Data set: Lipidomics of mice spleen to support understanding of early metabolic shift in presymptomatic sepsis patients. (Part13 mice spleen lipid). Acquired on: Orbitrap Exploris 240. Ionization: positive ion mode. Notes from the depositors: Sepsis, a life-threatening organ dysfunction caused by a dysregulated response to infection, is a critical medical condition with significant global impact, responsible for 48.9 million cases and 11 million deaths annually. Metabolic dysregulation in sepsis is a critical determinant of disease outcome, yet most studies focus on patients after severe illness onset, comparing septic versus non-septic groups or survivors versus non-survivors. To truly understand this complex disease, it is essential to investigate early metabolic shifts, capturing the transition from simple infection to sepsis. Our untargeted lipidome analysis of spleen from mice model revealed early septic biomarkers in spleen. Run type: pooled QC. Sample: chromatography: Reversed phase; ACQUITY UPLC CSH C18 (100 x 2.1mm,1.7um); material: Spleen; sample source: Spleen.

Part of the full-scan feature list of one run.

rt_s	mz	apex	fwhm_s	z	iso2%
836	1172.306	5.5e6	4	1	85
836	1086.322	4.2e6	3	1	71
836	1310.194	4.1e6	5	1	-
836	1205.324	3.9e6	5	1	-
836	429.089	3.9e6	5	1	-
836	1246.358	2.6e6	3	-	-
836	305.591	2.4e6	4	-	-
836	305.092	2.3e6	3	-	-
836	227.449	2.3e6	5	-	-
836	305.581	2.2e6	3	-	-
836	305.342	2.2e6	4	-	-
836	445.120	2.1e6	7	-	-
837	1261.372	4.4e6	5	-	-
837	1247.359	3.3e6	4	-	-
837	371.101	2.7e6	5	-	-
837	1366.258	2.5e6	5	1	-
837	1179.292	2.1e6	5	-	-
837	1282.308	1.9e6	10	-	-
837	1234.358	1.5e6	5	-	-
837	299.062	7.2e6	6	-	-
837	801.684	6.4e6	5	1	-
837	1368.261	3.2e6	7	1	61
837	1164.284	3.2e6	7	-	-
837	1162.286	2.8e6	5	-	-
838	285.010	3.2e6	6	-	-
838	1278.224	1.9e6	3	1	-
838	283.031	1.7e6	5	-	-
838	1389.287	1.2e6	3	-	-
839	963.252	6.8e6	3	1	52
839	1083.379	6.6e6	3	1	-
839	1082.378	5.9e6	3	-	-
839	564.644	3.6e6	4	1	-
839	936.305	3.1e6	3	-	-
839	937.308	3.0e6	3	-	-
839	1242.171	2.4e6	3	-	-
839	415.037	2.3e6	6	-	-
839	939.305	1.7e6	3	-	-
839	1025.314	1.3e6	3	1	-
839	260.088	1.1e6	3	-	-
839	1446.257	4.8e6	6	1	31
839	982.295	3.4e6	3	1	77
839	1326.321	3.1e6	7	1	36
839	1342.339	1.7e6	10	-	-
839	1370.363	1.6e6	7	-	-
840	1322.324	6.0e6	5	1	-
840	1251.225	2.6e6	5	1	-
840	1310.296	1.8e6	5	-	-
840	1283.307	1.6e6	5	-	-
840	1307.290	1.4e6	3	1	-
840	1414.221	1.1e6	3	-	-
840	802.285	5.9e5	3	-	-
841	1159.365	1.8e6	4	1	-
841	1280.312	1.2e6	6	-	-
841	1158.365	9.7e5	4	-	-
841	850.251	8.0e5	10	-	-
841	966.317	3.3e6	5	1	99
841	776.653	1.8e6	4	1	-
841	1178.383	1.3e6	3	-	-
841	1140.734	1.3e6	3	1	-
841	950.199	1.2e6	3	-	-
841	949.200	1.0e6	3	-	-
841	1248.287	9.2e5	3	-	-
841	802.671	9.0e5	6	1	-
841	777.234	7.9e5	3	-	-
841	1312.296	7.5e5	3	-	-
841	1449.159	6.9e5	9	-	-
841	463.131	6.5e5	9	-	-
842	1208.297	7.3e6	4	-	-
842	1207.300	5.6e6	4	-	-
842	1102.318	4.5e6	5	1	103
842	1117.341	4.4e6	6	1	51
842	1206.304	3.9e6	3	-	-
842	1080.239	3.6e6	4	1	65
842	1203.227	3.5e6	4	-	-
842	1202.225	2.8e6	3	-	-
842	1079.234	2.5e6	3	-	-
842	1199.137	2.4e6	5	1	48
842	1096.217	2.4e6	5	1	73
842	1371.365	2.4e6	9	1	91
842	1159.185	2.2e6	4	1	-
842	1095.216	2.2e6	5	-	-
842	1197.139	1.8e6	7	1	-
842	1039.250	1.7e6	4	-	-
842	876.266	1.5e6	3	1	73
842	593.598	1.5e6	5	1	-
842	1177.036	1.4e6	3	-	-
842	951.199	1.2e6	3	-	-
842	1289.271	1.0e6	10	-	-
842	986.238	7.2e5	5	-	-
842	1043.256	7.1e5	5	-	-
842	1403.245	6.9e5	8	-	-
842	1069.132	6.5e5	3	-	-
842	1446.162	5.5e5	5	-	-
843	666.687	1.3e6	5	1	-
843	1041.255	9.7e5	3	-	-
843	1197.222	5.3e5	8	-	-
844	966.226	5.1e6	4	1	92
844	1479.243	2.8e6	10	-	-
844	1228.299	2.5e6	3	-	-
844	1476.242	2.2e6	10	-	-
844	708.512	1.4e6	11	-	-
844	1281.384	1.3e6	3	-	-
844	1481.242	1.2e6	10	-	-
844	681.484	1.2e6	16	-	-
844	685.436	9.2e5	11	-	-
844	1251.292	8.2e5	3	1	-
844	1023.290	6.0e5	3	-	-
844	1001.288	1.9e6	3	-	-
844	1026.282	1.3e6	3	1	65
844	878.699	8.4e5	5	1	-
844	1132.276	8.4e5	9	1	-
844	828.686	5.4e5	3	-	-
845	738.549	3.0e6	60	-	-
845	722.528	1.4e6	12	-	-
845	1142.198	8.6e5	3	-	-
845	1428.237	5.4e5	6	-	-
845	1431.332	5.4e5	6	1	-
846	1143.267	2.0e6	4	-	-
846	1142.261	1.2e6	3	-	-
846	1101.217	1.2e6	6	1	-
846	1100.216	8.7e5	8	-	-
846	1360.289	6.1e5	6	-	-
846	1464.209	5.4e5	7	-	-
846	648.594	5.2e5	3	-	-
846	1158.289	5.6e6	4	1	-
846	1190.310	5.4e6	5	1	-
846	1250.227	2.7e6	5	1	-
846	1138.173	2.3e6	5	1	-
846	1298.349	2.1e6	3	1	48
846	1141.212	1.8e6	4	-	-
846	1354.253	1.7e6	6	1	-
846	1137.172	1.6e6	5	-	-
846	634.613	1.5e6	3	1	-
846	1010.251	1.4e6	4	1	80
846	1117.083	8.8e5	3	1	-
846	851.252	6.9e5	8	-	-
846	656.595	5.6e5	3	-	-
846	1306.291	5.5e5	3	-	-
846	758.606	5.2e5	5	-	-
847	1262.356	3.6e6	3	1	-
847	982.253	2.4e6	4	1	93
847	1052.372	2.1e6	3	1	72
847	876.266	9.6e5	4	-	-
847	1155.184	9.4e5	5	1	103
847	1228.221	8.8e5	3	1	-
847	1213.270	7.9e5	5	-	-
847	934.341	6.3e5	8	-	-
847	1227.222	5.1e5	3	-	-
848	1025.342	2.4e6	3	1	53
848	1024.341	2.1e6	3	-	-
848	1373.268	6.4e5	7	-	-
848	1461.214	6.1e5	8	1	-
848	798.682	3.6e6	5	1	-
848	1233.374	2.5e6	4	1	53
848	820.664	2.4e6	3	1	-
848	1294.285	1.5e6	3	1	84
848	1140.212	1.5e6	5	-	-
848	1100.303	1.2e6	5	1	-
848	1350.157	7.8e5	5	1	-
848	1359.257	7.3e5	3	-	-
849	1204.238	7.2e6	4	1	-
849	1218.256	5.0e6	4	-	-
849	1222.255	3.1e6	3	-	-
849	1477.244	2.8e6	10	-	-
849	1202.227	2.4e6	3	1	-
849	1183.418	2.2e6	3	1	71
849	1182.416	1.9e6	3	-	-
849	1161.187	1.3e6	3	1	-
849	690.603	9.6e5	3	-	-
849	1421.273	9.2e5	8	1	-
849	1069.133	6.0e5	3	-	-
850	889.304	4.2e6	3	1	-
850	888.304	3.9e6	3	-	-
850	680.480	2.4e6	18	-	-
850	770.258	2.2e6	3	1	55
850	982.300	2.0e6	5	1	54
850	1480.242	2.0e6	10	-	-
850	1118.346	1.1e6	3	-	-
850	1252.334	1.1e6	3	1	-
850	723.531	9.0e5	11	-	-
850	1288.187	5.8e5	5	-	-
850	1280.365	5.0e6	9	1	-
850	663.454	3.6e6	58	-	-
850	1284.364	3.0e6	9	-	-
850	844.680	1.9e6	7	-	-
850	1447.381	1.7e6	10	1	-
850	1268.343	1.5e6	14	-	-
851	1445.379	1.9e6	5	-	-
852	1260.324	6.9e6	4	1	44
852	1296.102	4.7e6	3	1	-
852	299.062	3.3e6	4	-	-
852	758.258	2.4e6	4	-	-
852	285.009	2.4e6	4	-	-
852	324.596	1.7e6	3	-	-
852	227.449	1.7e6	4	-	-
852	760.258	1.3e6	4	-	-
852	446.120	9.0e5	5	-	-
852	359.028	5.1e6	3	1	-
852	1259.332	4.7e6	4	-	-
852	355.070	4.3e6	4	-	-
